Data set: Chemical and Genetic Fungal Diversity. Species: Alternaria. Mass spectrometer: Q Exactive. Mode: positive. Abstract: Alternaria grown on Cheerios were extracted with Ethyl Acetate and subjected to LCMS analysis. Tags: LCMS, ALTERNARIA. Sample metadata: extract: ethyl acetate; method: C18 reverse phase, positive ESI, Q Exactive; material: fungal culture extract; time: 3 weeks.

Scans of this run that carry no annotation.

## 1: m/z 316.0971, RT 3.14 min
102.0932,84|116.1088,47|120.0826,20|123.1187,43|133.1015,28|149.0598,63|156.1385,233|157.1429,24|158.9966,47|163.0730,40|173.0959,25|177.0072,77|211.0866,32|216.1232,40|234.0429,61|239.0819,47|245.1537,24|247.0871,28|252.0541,162|263.1646,24|270.0652,1000|271.0688,68|275.0696,35|283.1079,428|284.1113,121|288.0756,312|293.0812,140

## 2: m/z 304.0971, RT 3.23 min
113.0597,95|165.0882,25|197.0483,26|222.0425,32|240.0541,170|258.0649,1000|259.0683,55|260.0902,37|276.0754,250|281.0809,82

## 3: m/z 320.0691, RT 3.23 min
158.9739,59|160.0953,22|161.0963,21|163.0726,53|176.9845,30|179.1067,36|188.0320,21|206.0424,45|225.1095,28|238.0152,62|256.0267,680|257.0292,44|274.0374,682|275.0402,48|279.0426,1000|280.0455,84|297.0531,195|302.1565,23|320.0693,89

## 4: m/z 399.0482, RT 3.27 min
263.0576,9|299.1000,15|303.0293,18|339.0272,354|340.0307,38|399.0482,1000

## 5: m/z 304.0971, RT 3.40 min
113.0598,558|163.0728,22|165.0888,33|195.0992,28|197.0485,21|217.0856,25|222.0431,33|240.0542,134|258.0651,1000|259.0684,59|261.0759,49|263.0702,34|276.0756,246|281.0811,137

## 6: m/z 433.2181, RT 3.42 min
96.0821,30|98.0977,27|167.1543,97|195.1493,808|196.1528,63|216.1232,30|217.1266,26|218.1286,28|223.1442,1000|224.1475,88|241.1546,33|251.1391,213|252.1423,21|378.0506,121

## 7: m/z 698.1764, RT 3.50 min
336.0409,20|345.0162,28|360.0401,37|377.0427,41|378.0508,596|379.0541,64|420.0979,1000|421.1008,126|421.2196,28|425.0917,52|443.1019,30|453.0874,36|456.0748,24|471.0976,194|472.1008,28

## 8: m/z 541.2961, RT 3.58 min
151.0728,407|163.0727,342|165.0884,930|166.0929,23|177.0884,452|195.0990,1000|196.1023,33|197.1145,26|207.0990,480|208.1020,23|209.1144,41|227.1252,87|239.1253,326|241.1409,30|253.1399,31|258.0657,39|269.1358,20|271.1516,67|283.1515,284|289.1622,46|301.1622,77|315.1776,64|333.1872,30|456.1310,30|509.2705,21

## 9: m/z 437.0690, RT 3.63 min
287.0704,139|288.0757,24|299.0702,1000|300.0736,131|315.0652,156|316.0724,180|317.0800,99|419.2039,40|437.0691,517

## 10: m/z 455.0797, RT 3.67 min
259.0753,40|287.0703,1000|288.0750,173|303.0651,35|307.0600,60|315.0652,742|316.0719,412|317.0769,45|333.0756,124|437.0685,31|455.0799,33

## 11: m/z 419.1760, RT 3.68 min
278.9828,15|324.1014,9|334.9957,11|336.0033,13|336.0403,17|345.0168,32|359.1462,8|360.0399,22|362.1050,371|363.1115,148|364.1158,11|377.0423,20|377.1566,38|378.0507,276|401.1996,57|402.2023,10|419.1720,1000

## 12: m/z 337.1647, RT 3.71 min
87.0441,324|95.0492,333|96.0525,152|99.0441,305|115.0390,169|119.0856,422|133.1013,385|145.1013,155|157.1011,169|161.0961,999|175.1118,462|177.1275,630|179.1067,615|193.1223,187|203.1069,348|213.1275,143|221.1168,208|237.1279,204|240.9668,295|241.1223,366|255.1381,426|259.1326,150|265.1225,173|273.1486,236|283.1330,550|301.1433,626|318.1417,165|319.1537,1000

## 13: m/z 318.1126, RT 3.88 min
120.0808,51|148.0757,360|149.0793,48|161.0961,21|170.0600,25|211.0641,21|229.0746,24|236.0583,37|254.0697,137|272.0806,1000|273.0840,62|277.0854,37|290.0912,246|295.0965,146|299.1388,48|301.1432,24

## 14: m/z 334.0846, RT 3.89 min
120.0575,23|158.9739,89|161.0961,26|163.0728,29|176.9845,40|252.0311,66|257.0804,26|270.0423,643|271.0451,51|287.0670,28|288.0528,628|289.0559,49|293.0583,1000|294.0612,90|305.0804,30|311.0689,221|312.0716,21|315.0651,39|334.0845,198

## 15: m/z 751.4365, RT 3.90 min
247.1669,250|248.1703,23|387.2140,1000|388.2174,141

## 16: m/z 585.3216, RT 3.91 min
165.0883,871|166.0927,24|177.0883,251|195.0989,1000|196.1026,40|207.0989,316|241.1408,37|253.1406,33|271.1514,68|283.1513,208|289.1618,44|301.1617,58|377.2144,30

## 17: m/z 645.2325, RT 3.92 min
334.9956,24|336.0038,147|345.0167,59|350.0555,21|374.0558,41|392.0663,941|393.0691,90|448.1289,1000|449.1318,118

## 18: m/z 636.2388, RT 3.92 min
124.0394,34|138.0914,20|180.1019,49|277.0541,13|278.0503,130|362.0713,18|400.0742,13|401.0818,20|410.0939,14|415.1334,13|439.1343,146|440.1371,27|442.0846,62|456.1501,49|457.1450,616|458.1472,87|472.1321,25|579.1684,13|636.2391,1000

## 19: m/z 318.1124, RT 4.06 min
168.1019,24|229.0749,21|236.0582,36|254.0697,151|272.0807,1000|273.0841,70|277.0851,26|277.1774,222|290.0912,260|295.0964,115

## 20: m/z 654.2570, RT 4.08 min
180.1020,31|278.0503,174|362.0711,22|439.1343,86|442.0853,27|456.1496,63|457.1451,1000|458.1473,166|636.2394,57

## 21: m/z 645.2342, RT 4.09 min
278.9828,21|334.9954,25|336.0039,166|345.0163,64|350.0557,27|374.0561,45|392.0664,1000|393.0692,108|448.1290,884|449.1321,111

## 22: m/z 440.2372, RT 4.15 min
85.0284,43|86.0965,59|123.0805,34|150.0551,54|180.1019,46|197.1287,620|198.1127,55|198.1320,45|235.1444,220|245.1293,53|263.1393,383|264.1444,39|265.1911,382|266.1945,41|281.1497,1000|282.1530,98|291.1342,52|293.1864,87|309.1448,557|309.1836,46|310.1481,63|327.1952,53|337.1585,76|405.2423,89|420.1787,60|422.2285,43|423.2524,136|440.2379,252

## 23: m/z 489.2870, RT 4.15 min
71.0493,21|111.0805,25|180.1019,26|187.0755,44|189.0911,28|278.9826,32|321.0312,24|334.9962,31|336.0040,200|345.0167,88|345.2060,22|350.0599,36|374.0560,54|391.0584,23|392.0665,1000|393.0692,137|431.1257,26|435.2542,29|448.1291,803|449.1341,254|453.2656,47|471.2823,22|489.2913,54

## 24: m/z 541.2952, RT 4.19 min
165.0883,141|177.0882,881|178.0925,29|195.0989,195|207.0988,1000|208.1022,41|227.1250,39|253.1407,52|269.1354,38|283.1512,641|284.1541,39|301.1618,155|315.1771,47

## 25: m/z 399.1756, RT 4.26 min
163.0367,30|241.1197,30|245.1519,24|259.1305,205|260.1341,19|337.1594,852|338.1622,76|381.1653,25|399.1764,1000

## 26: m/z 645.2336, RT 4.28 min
278.9825,22|334.9955,23|336.0038,167|345.0164,67|350.0558,27|374.0557,48|392.0662,1000|393.0691,90|448.1288,859|449.1318,109

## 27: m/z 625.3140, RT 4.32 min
165.0884,27|177.0883,36|195.0990,24|207.0989,61|217.0809,242|249.1071,667|250.1100,35|261.1070,178|293.1332,140|325.1589,37|337.1594,599|338.1620,51|367.1699,147|369.1855,222|399.1962,71|413.2121,24|531.2512,102|563.2769,1000|564.2794,154|595.3033,358|596.3062,58|625.3134,67

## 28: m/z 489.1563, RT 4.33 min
278.9824,37|334.9958,34|336.0037,201|345.0165,97|350.0557,40|374.0559,53|389.0108,29|391.0577,36|392.0663,1000|393.0692,112|407.0219,23|419.0903,21|448.0524,44|448.1288,738|449.1321,114

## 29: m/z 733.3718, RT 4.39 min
343.1517,146|381.1854,26|392.0658,49|393.0688,20|413.2118,1000|414.2146,112|448.1288,49|449.1316,29

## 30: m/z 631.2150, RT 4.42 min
198.1125,37|278.9813,24|317.0830,35|319.1008,35|334.9973,34|336.0047,120|336.0408,27|345.0175,93|350.0569,23|360.0402,38|374.0553,26|378.0509,824|379.0536,75|391.0704,29|392.0668,539|393.0695,54|416.1282,23|434.1134,1000|435.1157,111|448.1292,457|449.1332,51|497.2754,24|613.2314,20

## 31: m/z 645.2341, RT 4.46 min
334.9962,22|336.0039,159|345.0166,63|350.0553,27|374.0558,48|392.0665,1000|393.0692,95|448.1290,868|449.1322,104

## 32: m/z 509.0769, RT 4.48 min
330.9896,32|331.9974,32|347.9927,109|348.9996,35|383.0094,45|388.0239,23|396.9986,77|409.9954,28|411.0032,25|414.0035,32|425.0198,24|429.0141,24|452.0055,48|453.0142,693|454.0171,81|477.2085,18|480.0381,18|509.0769,1000

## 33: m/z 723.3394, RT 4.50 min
219.0682,36|237.0797,400|238.0832,27|249.0798,32|255.0903,223|256.0939,21|260.0959,44|263.1321,53|281.1421,30|313.1108,36|331.1220,30|343.1513,67|359.1161,468|360.1196,51|377.1269,1000|378.1304,112|385.1665,42|395.1377,44|400.1429,154|403.1743,154|404.1759,24|421.1895,110|443.2471,112|583.2938,378|584.2972,74|723.3404,959

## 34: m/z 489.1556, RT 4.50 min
180.1019,21|278.9824,35|334.9955,35|336.0039,209|337.0066,21|345.0164,101|350.0554,41|374.0558,57|391.0578,40|392.0663,1000|393.0690,136|419.0898,22|448.1288,728|449.1319,119

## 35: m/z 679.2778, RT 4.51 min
219.0682,23|237.0798,265|255.0904,140|260.0958,24|359.1162,407|360.1197,40|377.1270,1000|378.1306,103|395.1375,43|400.1430,142|499.1640,36|539.2321,40|679.2776,655

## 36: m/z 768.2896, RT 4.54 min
307.0135,59|310.0651,26|335.0085,40|352.1517,330|353.1551,298|354.1595,52|356.0703,88|363.0755,20|374.0814,91|387.2146,20|391.0709,159|392.0691,83|401.1944,38|402.1976,48|431.1388,81|437.2157,780|438.2187,1000|439.2222,187|448.1287,53|535.1638,20|571.1857,276|572.1890,56

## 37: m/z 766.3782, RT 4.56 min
352.1517,335|353.1552,42|401.1945,43|437.2157,1000|438.2187,159

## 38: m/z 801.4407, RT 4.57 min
247.1670,329|248.1702,29|387.2143,1000|388.2177,145|401.1950,20|434.2075,70|434.7090,36|437.2158,503|438.2190,82

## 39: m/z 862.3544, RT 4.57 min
336.0039,113|345.0165,43|374.0561,36|391.0590,21|392.0664,863|393.0692,91|448.1290,1000|449.1320,136|622.1958,25|665.2503,28

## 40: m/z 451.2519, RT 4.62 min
81.0700,38|95.0856,28|109.0650,30|109.1014,33|111.0805,27|121.1014,32|123.1169,28|177.0884,1000|178.0925,41|198.1128,33|207.0990,961|208.1022,50|226.1230,55|237.1087,32|253.1418,72|267.1198,119|269.1367,27|283.1513,462|284.1542,41|301.1616,106|329.1927,64|339.0109,31|377.2135,51|389.2306,36|394.0707,80|395.0737,208|419.2046,30|433.2319,51

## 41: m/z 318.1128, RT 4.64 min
161.0963,31|179.1069,37|229.0746,26|236.0584,38|254.0699,128|272.0808,1000|273.0844,60|277.0856,54|278.0500,37|290.0913,266|295.0966,221|296.1000,22|301.0858,25|313.1071,23|318.1139,24

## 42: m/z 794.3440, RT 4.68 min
188.1561,46|228.0596,112|230.0754,310|258.0703,422|259.0739,46|260.0864,55|299.0967,46|307.0138,244|335.0086,151|336.0046,111|362.1939,86|363.0760,66|370.1224,227|372.1377,61|382.1228,60|391.0711,438|392.0681,859|393.0705,102|400.1331,94|409.0816,42|432.0967,54|439.1807,79|448.1291,583|449.1322,103|457.1920,66|579.2281,60|597.2386,1000|598.2419,240

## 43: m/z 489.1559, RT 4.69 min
278.9823,34|334.9957,32|336.0038,204|345.0165,98|350.0556,41|374.0558,62|391.0578,33|392.0663,1000|393.0691,115|419.0902,22|448.1288,710|449.1320,104

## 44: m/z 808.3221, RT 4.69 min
108.0933,33|121.1013,218|202.1355,47|228.0598,120|230.0753,95|274.0652,89|307.0139,187|335.0086,115|336.0053,48|351.0760,86|363.0766,67|368.1065,53|370.1227,51|391.0713,442|392.0694,387|393.0707,64|396.1009,83|398.1408,61|409.0797,35|414.1125,244|415.1159,38|419.1748,39|432.0985,61|448.1292,254|449.1320,60|471.1701,142|611.2172,1000|612.2199,242

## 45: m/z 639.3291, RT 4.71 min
165.0884,68|177.0884,90|195.0990,41|207.0989,78|217.0810,25|249.1071,105|261.1071,53|263.1226,13|279.1258,19|281.1334,30|283.1519,12|293.1333,135|310.1482,32|325.1591,41|337.1594,287|338.1640,19|367.1696,12|369.1855,118|381.1855,41|383.2015,13|392.0667,12|413.2117,80|419.1735,13|448.1295,12|534.2510,39|575.2772,26|607.3028,45|639.3290,1000

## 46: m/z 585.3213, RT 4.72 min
165.0884,791|166.0931,20|177.0884,498|195.0990,1000|196.1026,34|198.1125,37|207.0989,532|208.1024,23|239.1251,22|241.1410,33|253.1406,54|269.1359,25|271.1514,78|283.1514,344|284.1544,22|289.1619,46|301.1619,70|359.2033,24|377.2141,29

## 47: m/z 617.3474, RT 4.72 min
163.0725,91|165.0884,680|177.0883,790|178.0926,33|195.0990,1000|196.1026,37|207.0990,891|208.1026,44|239.1249,78|241.1411,35|253.1407,96|269.1357,59|271.1517,94|283.1514,549|284.1545,42|289.1618,70|301.1622,148|315.1775,39|359.2043,40|363.1105,40|377.2144,71|378.0510,181|392.0683,50|419.1758,558|420.0984,116|420.1790,854|421.1812,89|434.1136,165

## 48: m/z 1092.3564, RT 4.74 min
334.9955,25|336.0038,173|345.0164,72|350.0555,29|374.0558,46|390.0709,20|392.0663,1000|393.0689,102|419.0899,21|448.1288,985|449.1318,109

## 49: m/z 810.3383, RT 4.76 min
204.1508,51|272.0490,53|274.0651,218|276.0807,265|290.0594,72|292.0751,53|294.0914,204|307.0137,214|308.0701,66|335.0086,144|336.0051,59|352.1125,89|363.0759,72|370.1222,75|380.1101,61|391.0713,458|392.0691,418|393.0716,53|398.1171,252|416.1280,662|417.1313,108|448.1290,299|449.1333,55|455.1747,82|473.1860,546|474.1881,96|613.2330,1000|614.2364,224

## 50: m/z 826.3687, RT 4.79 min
147.1168,27|336.0039,99|342.0914,23|345.0165,34|359.1188,23|374.0581,33|376.0856,54|378.0990,49|390.0702,53|391.0688,24|392.0665,732|393.0690,99|406.0946,773|407.0975,98|416.1521,32|446.1333,44|447.1237,28|448.1289,638|449.1318,117|483.1700,32|511.2029,25|539.1968,107|540.1986,28|557.2083,22|570.2145,1000|571.2178,224|629.2642,208|630.2677,57

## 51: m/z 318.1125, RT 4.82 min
163.1118,26|229.0745,28|236.0578,35|254.0696,127|272.0806,1000|273.0840,63|277.0854,46|278.0496,38|290.0912,274|295.0964,216|313.1068,25|318.1136,26
